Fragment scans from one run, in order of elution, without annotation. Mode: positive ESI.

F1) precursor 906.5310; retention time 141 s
+++ [> 30 %] at m/z 906.5292 213.1427 156.0796.
++ [5–30 %] at m/z 848.4763 847.4766 846.4723 828.4611 821.4778 780.4302 779.4285 717.4252 664.3662 604.3052 468.2145 243.1553 206.0666 182.0982 157.0832 128.0813 100.0829.
+ [≤ 5 %] at m/z 383.1547 150.0691.

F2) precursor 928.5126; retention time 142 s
+++ [> 30 %] at m/z 928.5117.
+ [≤ 5 %] at m/z 926.5302 886.4713 870.4736 821.4894 820.4864 814.4499 813.4489 749.4522 679.4222 678.4096 581.3389 581.2938 580.3363 535.2846 473.2942 468.2859 467.2848 438.2301 341.1397 312.1330 226.0679.

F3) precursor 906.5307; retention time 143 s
+++ [> 30 %] at m/z 906.5303 213.1424 156.0797.
++ [5–30 %] at m/z 847.4737 846.4717 821.4767 780.4313 779.4273 664.3639 604.3059 468.2126 243.1556 206.0666 182.0977 157.0828 150.0683 128.0811 116.0438 100.0829.
+ [≤ 5 %] at m/z 822.4805 694.3727 201.1040.

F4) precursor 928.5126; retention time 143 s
+++ [> 30 %] at m/z 928.5121.
+ [≤ 5 %] at m/z 926.5311 887.4709 886.4669 870.4661 821.4918 820.4869 814.4484 813.4484 749.4508 679.4204 678.4102 581.3373 581.2975 580.3348 473.2967 468.2870 467.2844 341.1387 312.1357.

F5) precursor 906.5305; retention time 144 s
+++ [> 30 %] at m/z 906.5300 213.1429 156.0795.
++ [5–30 %] at m/z 848.4758 847.4756 846.4715 821.4788 779.4284 694.3760 664.3637 604.3044 473.2432 468.2125 243.1555 206.0667 182.0980 157.0824 128.0814 100.0827.
+ [≤ 5 %] at m/z 828.4622 780.4312 150.0683.

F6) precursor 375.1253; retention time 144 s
+++ [> 30 %] at m/z 373.2268 293.1976.
++ [5–30 %] at m/z 346.1956 345.1863 328.1763 309.1619 294.2019 285.1157 245.0830 243.1110 162.0697 159.0961 131.0239 117.0442 105.0404 91.0228.
+ [≤ 5 %] at m/z 269.0799 181.0811 159.0583 145.0786 133.0731 105.0045.

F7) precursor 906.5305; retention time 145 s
+++ [> 30 %] at m/z 906.5303 213.1421 156.0795.
++ [5–30 %] at m/z 847.4753 846.4716 821.4754 779.4296 717.4238 694.3766 664.3635 604.3038 473.2440 468.2121 383.1564 243.1558 206.0668 182.0979 157.0826 150.0679 128.0812 100.0825.
+ [≤ 5 %] at m/z 121.0383.

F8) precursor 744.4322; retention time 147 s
+++ [> 30 %] at m/z 744.4310 685.4120 684.4089 625.3906 624.3868 564.3647 345.1872.
++ [5–30 %] at m/z 686.4165 626.3912 599.3564 580.3962 579.3922 565.3682 540.3378 539.3340 480.3117 479.3101 346.1919 327.1751 315.1805 309.1657 308.1748.

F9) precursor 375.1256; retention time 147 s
+++ [> 30 %] at m/z 373.2260 293.1972 105.0409.
++ [5–30 %] at m/z 346.1856 345.1839 327.1754 294.2021 285.1127 257.1200 255.1010 245.0823 164.0867 162.0704 135.0920 135.0557 131.0252 129.0435 117.0424 115.0271 109.0725 87.0491 81.0380.

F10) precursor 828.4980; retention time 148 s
+++ [> 30 %] at m/z 828.4973 797.4735 796.4701 213.1427 156.0795.
++ [5–30 %] at m/z 810.4855 798.4742 711.4170 681.4041 559.2938 554.3058 469.2478 433.1917 432.1895 397.3000 347.1345 292.1623 243.1555 182.0977 157.0830 128.0811 100.0827.

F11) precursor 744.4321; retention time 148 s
+++ [> 30 %] at m/z 744.4305 685.4131 684.4086 625.3914 624.3871 564.3651 345.1859.
++ [5–30 %] at m/z 686.4171 626.3953 580.3949 579.3939 565.3679 540.3359 539.3327 532.3378 480.3147 479.3103 346.1903 327.1749 315.1803 309.1644 308.1751.

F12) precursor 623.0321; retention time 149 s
+++ [> 30 %] at m/z 623.0320 540.0046 477.9858.
++ [5–30 %] at m/z 558.0151 541.0067 475.9908 455.9827 415.9675 413.9712 393.9643 351.9511 331.9449 289.9312.
+ [≤ 5 %] at m/z 457.9795 395.9616 353.9482.

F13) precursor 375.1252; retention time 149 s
+++ [> 30 %] at m/z 373.2274 293.1968.
++ [5–30 %] at m/z 346.1850 345.1838 327.1792 311.0951 294.2015 285.1178 283.0971 256.1074 255.1001 245.0837 240.0777 233.0820 164.0852 162.0678 147.0897 135.0555 131.0238 117.0423 109.0364 105.0414.

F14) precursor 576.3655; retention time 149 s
+++ [> 30 %] at m/z 198.0942 196.1151 180.0810 170.1335 165.0332 153.1044 142.0626.
++ [5–30 %] at m/z 544.3635 352.2037 334.1908 312.2173 266.1624 181.0849 153.0310 137.0353 135.0192 114.1006 109.0366 96.9990 95.0560 84.0494 81.0386.

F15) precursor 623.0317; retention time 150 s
+++ [> 30 %] at m/z 623.0312 540.0040.
++ [5–30 %] at m/z 558.0166 541.0054 477.9854 475.9895 455.9830 415.9664 413.9707 393.9635 351.9512 331.9440 289.9309.
+ [≤ 5 %] at m/z 478.9868 457.9785 291.9268.

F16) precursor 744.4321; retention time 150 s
+++ [> 30 %] at m/z 744.4312 685.4120 684.4094 625.3907 624.3875 564.3642 345.1867.
++ [5–30 %] at m/z 686.4154 626.3920 580.3971 579.3912 565.3680 540.3340 539.3311 480.3132 479.3094 383.1953 346.1893 327.1744 322.1920 315.1798 309.1642.

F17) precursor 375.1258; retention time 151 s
+++ [> 30 %] at m/z 373.2267 293.1968.
++ [5–30 %] at m/z 357.1214 327.1765 294.1999 283.0965 255.1023 245.0799 162.0672 133.0775 129.0455 105.0411.
+ [≤ 5 %] at m/z 345.1821 265.0897 256.1058 219.1561 182.0421 147.0506 145.0777 131.0607 105.0049 91.0235.

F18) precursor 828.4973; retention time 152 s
+++ [> 30 %] at m/z 828.4971 797.4741 796.4707 213.1424 156.0795.
++ [5–30 %] at m/z 798.4750 711.4163 681.4062 584.3141 555.3058 554.3037 469.2491 292.1615 243.1551 182.0978 168.0268 157.0830 128.0811 100.0829.
+ [≤ 5 %] at m/z 712.4210 669.3669 518.3394.

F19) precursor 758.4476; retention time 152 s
+++ [> 30 %] at m/z 758.4470 699.4280 698.4253 639.4064 638.4032 578.3802 343.1475.
++ [5–30 %] at m/z 700.4321 640.4101 613.3732 580.3864 579.3835 553.3491 546.3542 494.3304 493.3264 425.0746 423.0775 344.1510 325.1358.
+ [≤ 5 %] at m/z 407.0635 405.0647.

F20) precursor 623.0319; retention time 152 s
+++ [> 30 %] at m/z 623.0316 540.0045 477.9857.
++ [5–30 %] at m/z 558.0155 541.0065 475.9897 455.9831 415.9658 413.9709 393.9641 351.9510 331.9445.
+ [≤ 5 %] at m/z 457.9794 353.9483 289.9320.

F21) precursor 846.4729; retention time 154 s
+++ [> 30 %] at m/z 213.1427 156.0794 128.0813.
++ [5–30 %] at m/z 846.4718 828.4627 818.4566 577.2679 485.2427 451.1683 450.1641 398.3016 397.2993 308.1561 290.1455 270.1946 243.1553 182.0975 157.0831 154.0096 150.0688 116.0437 100.0827.

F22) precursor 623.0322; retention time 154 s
+++ [> 30 %] at m/z 623.0320 540.0043 477.9857.
++ [5–30 %] at m/z 558.0150 541.0070 475.9904 457.9778 455.9822 415.9658 413.9710 393.9637 351.9516 331.9441 289.9315.
+ [≤ 5 %] at m/z 478.9828 353.9461.

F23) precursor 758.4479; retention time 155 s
+++ [> 30 %] at m/z 758.4474 699.4290 698.4252 639.4074 638.4036 579.3843 578.3809.
++ [5–30 %] at m/z 700.4316 640.4088 613.3723 580.3874 554.3527 553.3485 546.3541 494.3302 493.3259 461.2988 344.1515 343.1472 325.1365.
+ [≤ 5 %] at m/z 524.3721 421.3053.

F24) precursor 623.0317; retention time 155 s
+++ [> 30 %] at m/z 623.0316 540.0042.
++ [5–30 %] at m/z 558.0150 541.0059 477.9857 475.9902 455.9825 415.9655 413.9709 393.9644 351.9522 331.9454 289.9306.
+ [≤ 5 %] at m/z 457.9781 290.9164.

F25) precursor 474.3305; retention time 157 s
+++ [> 30 %] at m/z 313.2186 277.2398 259.2285 195.1560 177.1437 121.0747 109.0733 107.0573 95.0555.
++ [5–30 %] at m/z 315.2161 278.2433 161.1107 147.0936 135.0926 133.0761 123.0908 119.0586 116.0796 111.0527 109.0367 97.0715 81.0379.

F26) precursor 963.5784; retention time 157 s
+++ [> 30 %] at m/z 335.2239 321.2073 222.1325 208.1158.
++ [5–30 %] at m/z 531.3518 437.3075 336.2266 324.2185 322.2108 209.1198.
+ [≤ 5 %] at m/z 644.4387 545.3680 532.3541 496.3127 460.3352 438.3087 337.2291 325.2228 323.2141 223.1362 211.1276 180.1180.

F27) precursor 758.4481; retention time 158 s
+++ [> 30 %] at m/z 758.4480 699.4296 698.4255 639.4067 638.4035 578.3812.
++ [5–30 %] at m/z 700.4319 640.4101 580.3870 579.3831 553.3480 546.3535 494.3297 493.3264 437.3072 343.1476 324.2184 211.1275 126.0287.
+ [≤ 5 %] at m/z 613.3748 554.3528 325.2218.

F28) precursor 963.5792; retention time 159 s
+++ [> 30 %] at m/z 321.2070 208.1156.
++ [5–30 %] at m/z 531.3514 335.2237 324.2178 322.2105 222.1324 209.1193.
+ [≤ 5 %] at m/z 835.5364 645.4421 644.4373 628.4062 532.3563 438.3089 437.3076 418.2630 336.2270 325.2213 323.2131 223.1358 211.1269 180.1180.

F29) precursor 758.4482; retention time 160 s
+++ [> 30 %] at m/z 758.4474 699.4297 698.4258 639.4067 638.4033 578.3810 324.2181.
++ [5–30 %] at m/z 700.4315 640.4102 628.4071 579.3852 554.3535 553.3494 546.3556 494.3295 493.3263 438.3105 437.3070 343.1483 325.2213 211.1268 126.0290.

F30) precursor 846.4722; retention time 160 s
+++ [> 30 %] at m/z 240.1448 156.0795 128.0814.
++ [5–30 %] at m/z 846.4727 828.4616 818.4536 703.3892 466.3243 460.3361 450.1651 397.3003 353.2346 308.1567 290.1460 243.1552 213.1423 182.0980 157.0832 154.0091 150.0681 116.0431 100.0831.

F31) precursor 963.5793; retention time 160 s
+++ [> 30 %] at m/z 321.2071 208.1158.
++ [5–30 %] at m/z 531.3520 335.2237 324.2179 322.2103 222.1326 209.1192.
+ [≤ 5 %] at m/z 835.5372 645.4398 644.4370 628.4061 532.3549 438.3113 437.3075 418.2638 336.2279 323.2129 223.1357 211.1264 180.1184.

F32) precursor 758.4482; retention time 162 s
+++ [> 30 %] at m/z 758.4464 699.4290 698.4250 639.4061 638.4031 578.3812 437.3064 324.2184.
++ [5–30 %] at m/z 700.4312 640.4097 628.4066 613.3707 579.3836 554.3524 553.3482 494.3290 493.3263 438.3099 325.2213 211.1269 196.1148 126.0292.

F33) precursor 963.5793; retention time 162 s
+++ [> 30 %] at m/z 321.2073 208.1157.
++ [5–30 %] at m/z 531.3517 335.2232 324.2180 322.2103 209.1192.
+ [≤ 5 %] at m/z 835.5381 645.4427 644.4362 628.4064 532.3548 460.3335 438.3104 437.3077 418.2652 336.2267 325.2216 323.2140 222.1327 211.1270 180.1186.

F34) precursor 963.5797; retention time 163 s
+++ [> 30 %] at m/z 321.2072 208.1158.
++ [5–30 %] at m/z 644.4382 531.3513 335.2239 324.2180 322.2105 222.1326 209.1191.
+ [≤ 5 %] at m/z 835.5350 645.4424 628.4069 532.3549 437.3062 418.2648 336.2263 325.2222 323.2132 223.1351 211.1262 196.1144 180.1185.

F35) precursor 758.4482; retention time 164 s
+++ [> 30 %] at m/z 758.4478 699.4281 698.4247 639.4065 638.4030 578.3810 437.3074 324.2184.
++ [5–30 %] at m/z 700.4316 640.4106 628.4063 579.3843 554.3518 553.3481 494.3299 493.3265 438.3105 325.2203 211.1275 196.1153 126.0290.
+ [≤ 5 %] at m/z 322.1908.

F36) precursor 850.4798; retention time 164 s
+++ [> 30 %] at m/z 850.4794.
++ [5–30 %] at m/z 818.4534 240.1441.
+ [≤ 5 %] at m/z 820.4598 819.4568 736.4181 735.4144 704.3906 703.3907 580.4120 579.4132 567.2632 555.3023 554.3005 467.3246 466.3224 354.2383 353.2349 333.2072 241.1475 220.1171 156.0789.

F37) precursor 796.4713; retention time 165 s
+++ [> 30 %] at m/z 796.4702 156.0794.
++ [5–30 %] at m/z 712.4182 711.4161 681.4064 669.3683 584.3145 555.3062 554.3021 469.2479 292.1608 243.1550 213.1425 182.0977 168.0267 157.0827 128.0814 100.0828.
+ [≤ 5 %] at m/z 752.4798 518.3381 390.2332 263.1253.

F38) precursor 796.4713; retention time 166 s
+++ [> 30 %] at m/z 796.4706 156.0795.
++ [5–30 %] at m/z 712.4199 711.4166 681.4055 669.3694 584.3148 555.3068 554.3036 469.2477 292.1614 243.1558 213.1425 182.0978 168.0266 157.0827 128.0813 100.0828.
+ [≤ 5 %] at m/z 752.4817 518.3384 407.2296 263.1254.

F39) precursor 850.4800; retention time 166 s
+++ [> 30 %] at m/z 850.4791.
++ [5–30 %] at m/z 819.4572 818.4539 353.2353 240.1444.
+ [≤ 5 %] at m/z 820.4586 736.4171 735.4141 704.3891 703.3887 580.4135 579.4110 567.2642 555.3051 554.3013 467.3243 466.3248 354.2377 333.2089 241.1477 220.1163 182.0969.

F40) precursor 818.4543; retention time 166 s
+++ [> 30 %] at m/z 818.4525.
++ [5–30 %] at m/z 703.3887.
+ [≤ 5 %] at m/z 816.4771 705.3977 704.3912 594.2960 576.2861 554.3040 523.2756 522.2746 509.2441 421.2267 347.1524 292.1618 224.1472 222.1318 213.1440 182.0985 156.0792.

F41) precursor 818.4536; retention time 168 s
+++ [> 30 %] at m/z 818.4532.
++ [5–30 %] at m/z 703.3895.
+ [≤ 5 %] at m/z 705.3914 704.3915 594.2980 576.2849 554.3028 523.2762 522.2759 421.2285 335.2226 222.1326 182.0985 156.0787.

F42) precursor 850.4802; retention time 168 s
+++ [> 30 %] at m/z 850.4797.
++ [5–30 %] at m/z 818.4539 240.1449.
+ [≤ 5 %] at m/z 848.4760 820.4525 819.4586 736.4160 735.4131 704.3934 703.3880 567.2631 555.3052 554.3023 467.3298 466.3242 354.2375 353.2360 333.2066 241.1471 220.1142 182.0981 156.0789.

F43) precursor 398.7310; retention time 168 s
+++ [> 30 %] at m/z 292.1613 182.0983 168.0265 116.0434 100.0828.
++ [5–30 %] at m/z 293.1646 291.1778 246.0975 243.1558 208.0616 201.1045 182.0429 161.1108 161.0386 156.0252 142.0073 137.1086 135.0559 121.0380 114.9942 102.0260 70.0309.

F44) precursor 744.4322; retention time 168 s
+++ [> 30 %] at m/z 744.4313 685.4135 684.4091 625.3912 624.3878 564.3649.
++ [5–30 %] at m/z 686.4159 626.3947 566.3715 565.3668 532.3379 493.3256 308.1759.
+ [≤ 5 %] at m/z 652.3871 592.3601 580.3924 533.3433 403.2566 310.2032 294.1582 211.1257 173.1122.

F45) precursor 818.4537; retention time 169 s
+++ [> 30 %] at m/z 818.4539.
++ [5–30 %] at m/z 703.3897.
+ [≤ 5 %] at m/z 705.3950 704.3904 594.2970 576.2886 554.3041 523.2799 522.2741 449.3172 448.3117 336.2270 335.2245 223.1358 222.1323 182.0985.

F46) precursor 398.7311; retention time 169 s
+++ [> 30 %] at m/z 292.1614 182.0979 168.0271 116.0436 100.0827.
++ [5–30 %] at m/z 293.1647 291.1766 246.0982 243.1562 208.0620 201.1048 182.0438 161.1108 161.0381 156.0257 142.0074 137.1083 135.0559 121.0384 114.9946 102.0255 70.0311.

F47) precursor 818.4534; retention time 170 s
+++ [> 30 %] at m/z 818.4532.
++ [5–30 %] at m/z 703.3887 222.1325.
+ [≤ 5 %] at m/z 705.3918 704.3915 661.4747 660.4685 594.2955 576.2892 548.3860 547.3842 523.2769 522.2731 449.3149 448.3123 435.2991 434.2973 336.2268 335.2243 321.2075 223.1365 182.0983.

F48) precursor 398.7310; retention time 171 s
+++ [> 30 %] at m/z 292.1615 182.0974 168.0266 116.0434 100.0827.
++ [5–30 %] at m/z 293.1650 291.1784 264.1077 246.0979 243.1562 208.0623 182.0436 161.1102 156.0252 142.0087 137.1078 135.0558 121.0381 114.9944 102.0261 101.0853 70.0311.

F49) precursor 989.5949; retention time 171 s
+++ [> 30 %] at m/z 321.2073 208.1158.
++ [5–30 %] at m/z 644.4384 531.3517 322.2105 209.1191.
+ [≤ 5 %] at m/z 986.5635 836.5425 835.5353 645.4406 628.4069 532.3551 515.3199 438.3108 437.3069 418.2651 324.2184 323.2141 180.1185.

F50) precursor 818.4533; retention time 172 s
+++ [> 30 %] at m/z 818.4537.
++ [5–30 %] at m/z 703.3889 434.2966 222.1326.
+ [≤ 5 %] at m/z 705.3951 704.3919 661.4730 660.4709 594.2983 548.3884 547.3839 522.2731 449.3166 448.3130 435.2996 336.2267 335.2241 322.2091 321.2080 223.1361 196.1142 182.0992.

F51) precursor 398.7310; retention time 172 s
+++ [> 30 %] at m/z 292.1617 182.0975 168.0270 116.0435 100.0829.
++ [5–30 %] at m/z 293.1670 246.0967 243.1550 236.0957 208.0617 182.0439 161.1107 161.0374 156.0254 142.0078 137.1078 135.0557 121.0381 114.9944 102.0258 101.0851 70.0315.

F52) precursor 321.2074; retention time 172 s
+++ [> 30 %] at m/z 208.1157 180.1182.
++ [5–30 %] at m/z 319.2000 255.1962 209.1175 199.1321 185.0764 149.1091 147.0936 145.0784 141.0443 133.0753 123.0893 121.0734 117.0438 109.0748 107.0567 105.0409 95.0554 91.0234 81.0369.
+ [≤ 5 %] at m/z 137.0727.

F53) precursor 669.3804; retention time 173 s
+++ [> 30 %] at m/z 515.3204 324.2183 142.0621 114.0639.
++ [5–30 %] at m/z 666.2529 516.3215 403.2349 402.2320 325.2208 305.1750 289.1440 274.1313 255.1564 220.0804 211.1273 196.1141 195.1313 192.0828 164.0852 154.1365 143.0658.
+ [≤ 5 %] at m/z 221.0836.

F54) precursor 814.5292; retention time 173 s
+++ [> 30 %] at m/z 547.3839 434.2963 222.1326.
++ [5–30 %] at m/z 703.3891 661.4738 660.4703 548.3870 448.3128 435.2998 335.2239 321.2074 223.1361 196.1149 86.0651.
+ [≤ 5 %] at m/z 704.3917 549.3887 522.2731 436.3026 336.2263 322.2108 208.1155 194.1355.

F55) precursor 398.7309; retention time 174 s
+++ [> 30 %] at m/z 292.1611 168.0268 116.0438 100.0829.
++ [5–30 %] at m/z 293.1661 264.1097 246.0968 243.1565 208.0612 201.1055 182.0977 182.0440 161.1112 156.0244 142.0082 137.1083 135.0550 121.0383 114.9942 102.0260 101.0864 70.0313.

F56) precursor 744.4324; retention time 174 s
+++ [> 30 %] at m/z 744.4313 685.4135 684.4107 625.3917 624.3866 564.3647.
++ [5–30 %] at m/z 686.4153 626.3942 566.3716 565.3686 532.3386 403.2528 100.0824.
+ [≤ 5 %] at m/z 592.3610 580.3965 533.3416 493.3246 404.2538 308.1761 294.1572 276.1497 248.1496.

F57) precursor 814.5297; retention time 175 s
+++ [> 30 %] at m/z 547.3836 434.2961 321.2074 222.1326.
++ [5–30 %] at m/z 703.3902 661.4727 660.4703 548.3873 448.3120 435.2996 335.2236 322.2107 223.1358 196.1146 194.1349 86.0651.
+ [≤ 5 %] at m/z 662.4744 549.3892 436.3026 336.2267 208.1154 197.1173.

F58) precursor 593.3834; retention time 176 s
+++ [> 30 %] at m/z 439.3232 326.2335 213.1426 142.0623 114.0638.
++ [5–30 %] at m/z 591.4080 440.3277 340.2515 327.2378 295.1913 255.1569 227.1589 222.1329 214.1459 199.1630 196.1145 185.1442 143.0660 86.0649.
+ [≤ 5 %] at m/z 354.2288 197.1200 115.0674.

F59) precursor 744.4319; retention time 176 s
+++ [> 30 %] at m/z 744.4309 684.4095 625.3882 624.3860 564.3640.
++ [5–30 %] at m/z 686.4149 685.4133 626.3970 566.3718 565.3669 532.3381 493.3257 404.2574 403.2531 276.1472 248.1511 100.0827.
+ [≤ 5 %] at m/z 592.3591 533.3411 468.2928 308.1750 142.0614.

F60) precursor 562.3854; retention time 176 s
+++ [> 30 %] at m/z 170.1328 153.1046.
++ [5–30 %] at m/z 530.3798 526.3621 508.3530 313.2179 297.1873 280.1788 277.2418 266.1616 262.1661 198.0933 196.1143 188.1452 180.0821 171.1369 154.1071 135.0920 111.0165 109.0363 95.0555 84.0494.

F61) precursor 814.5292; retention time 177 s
+++ [> 30 %] at m/z 547.3832 434.2959 335.2237 222.1326.
++ [5–30 %] at m/z 661.4731 660.4695 561.3987 548.3868 448.3124 435.2997 336.2263 322.2109 321.2076 223.1355 196.1146 86.0650.
+ [≤ 5 %] at m/z 562.4025 549.3895 449.3150 436.3024 340.2502 194.1355.

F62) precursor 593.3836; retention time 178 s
+++ [> 30 %] at m/z 591.4080 439.3229 326.2343 213.1427 142.0624 114.0639.
++ [5–30 %] at m/z 440.3266 340.2500 327.2369 295.1891 255.1564 222.1326 214.1458 199.1617 196.1147 185.1451 143.0650 86.0646.
+ [≤ 5 %] at m/z 354.2311 256.1599 227.1585 153.1048.

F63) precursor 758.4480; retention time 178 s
+++ [> 30 %] at m/z 758.4471 699.4290 698.4255 639.4064 638.4032 578.3810.
++ [5–30 %] at m/z 700.4316 640.4101 613.3712 579.3839 554.3526 553.3497 494.3296 493.3268 322.1921 308.1748.
+ [≤ 5 %] at m/z 580.3880 546.3536 524.3702 461.2985 421.3051 173.1120.

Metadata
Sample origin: Moorena bouillonii
MS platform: impact HD
Study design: Crude extracts of field-collected -cultured Moorena bouillonii and related Lyngbya cyanobacteria from many tropical sites were profiled by LC-MS/MS for molecular networking. Samples include QC and analysis blanks; sites include shrimp-associated and non-associated collections.
Extract: dichloromethane-methanol (2:1)
Shrimp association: nonshrimp
Latitude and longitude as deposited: 13.44 N, 144.64 E
Setting: Guam
Material: cyanobacterial biomass
Title: Moorena bouillonii extracts
